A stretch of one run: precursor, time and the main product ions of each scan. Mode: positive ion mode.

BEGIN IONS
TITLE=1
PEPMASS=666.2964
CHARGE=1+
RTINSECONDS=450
398.1413 286
407.1268 123
424.1291 215
433.1025 91
451.1164 876
452.1194 118
595.2466 999
596.2502 200
623.2775 277
666.2958 459
END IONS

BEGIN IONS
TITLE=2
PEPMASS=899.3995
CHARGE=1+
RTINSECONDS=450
412.1571 352
438.1446 209
440.1894 113
465.1320 797
609.2617 999
610.2645 223
637.2932 275
680.3109 932
681.3135 235
899.3860 191
END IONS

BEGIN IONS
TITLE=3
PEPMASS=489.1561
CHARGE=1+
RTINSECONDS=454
336.0040 203
345.0167 92
374.0556 58
392.0666 999
393.0695 127
448.1291 863
449.1323 131
465.1317 113
466.1353 63
489.1556 49
END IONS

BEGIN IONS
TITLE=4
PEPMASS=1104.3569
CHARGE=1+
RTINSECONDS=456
154.0499 273
392.0665 596
405.0739 897
445.1050 197
448.1291 674
459.1216 314
460.1289 309
461.1368 999
712.1602 375
1104.3558 795
END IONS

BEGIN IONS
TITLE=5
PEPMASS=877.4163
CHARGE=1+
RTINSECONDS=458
392.0663 490
412.1570 215
438.1449 541
448.1291 718
465.1322 680
609.2616 715
637.2928 208
662.3011 417
680.3111 999
681.3138 285
END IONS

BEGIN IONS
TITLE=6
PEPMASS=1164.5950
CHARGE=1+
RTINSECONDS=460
412.1570 238
421.1424 80
438.1438 143
440.1901 74
465.1319 660
609.2616 926
610.2638 164
637.2931 290
680.3108 999
681.3137 185
END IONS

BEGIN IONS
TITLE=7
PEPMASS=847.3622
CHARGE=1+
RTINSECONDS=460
184.0733 77
336.0042 133
392.0664 832
393.0692 115
424.1284 103
432.0973 123
448.1291 999
449.1332 162
476.1240 200
650.2672 75
END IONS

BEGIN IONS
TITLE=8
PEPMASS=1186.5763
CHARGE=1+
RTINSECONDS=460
236.0895 39
359.0426 73
380.2191 49
434.1396 38
475.2455 103
578.2176 81
591.2255 999
592.2286 168
989.4702 189
990.4744 71
END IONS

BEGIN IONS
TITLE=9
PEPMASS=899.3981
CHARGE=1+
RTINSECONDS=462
412.1575 388
438.1446 194
440.1894 121
465.1321 837
466.1348 117
609.2616 999
610.2650 221
637.2933 299
680.3110 968
681.3143 260
END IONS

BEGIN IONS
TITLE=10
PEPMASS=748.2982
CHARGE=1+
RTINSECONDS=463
412.1570 363
438.1454 245
465.1320 950
609.2613 999
610.2657 216
637.2935 279
680.3107 859
681.3148 216
702.2922 224
748.2970 232
END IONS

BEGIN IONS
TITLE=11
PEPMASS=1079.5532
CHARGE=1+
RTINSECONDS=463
412.1571 237
438.1443 149
440.1891 81
465.1320 598
483.2069 97
609.2614 877
610.2643 196
637.2938 262
680.3109 999
681.3136 263
END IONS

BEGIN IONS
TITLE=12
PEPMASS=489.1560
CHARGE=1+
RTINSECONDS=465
336.0040 193
345.0166 86
374.0572 55
392.0666 999
393.0691 127
448.1290 797
449.1323 128
465.1318 143
466.1342 72
489.1562 52
END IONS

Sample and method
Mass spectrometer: Q Exactive
Sample: run type: standard; extract: ethyl acetate; method: C18 reverse phase, positive ESI, Q Exactive; material: altertoxin II
Title: Chemical and Genetic Fungal Diversity
Repository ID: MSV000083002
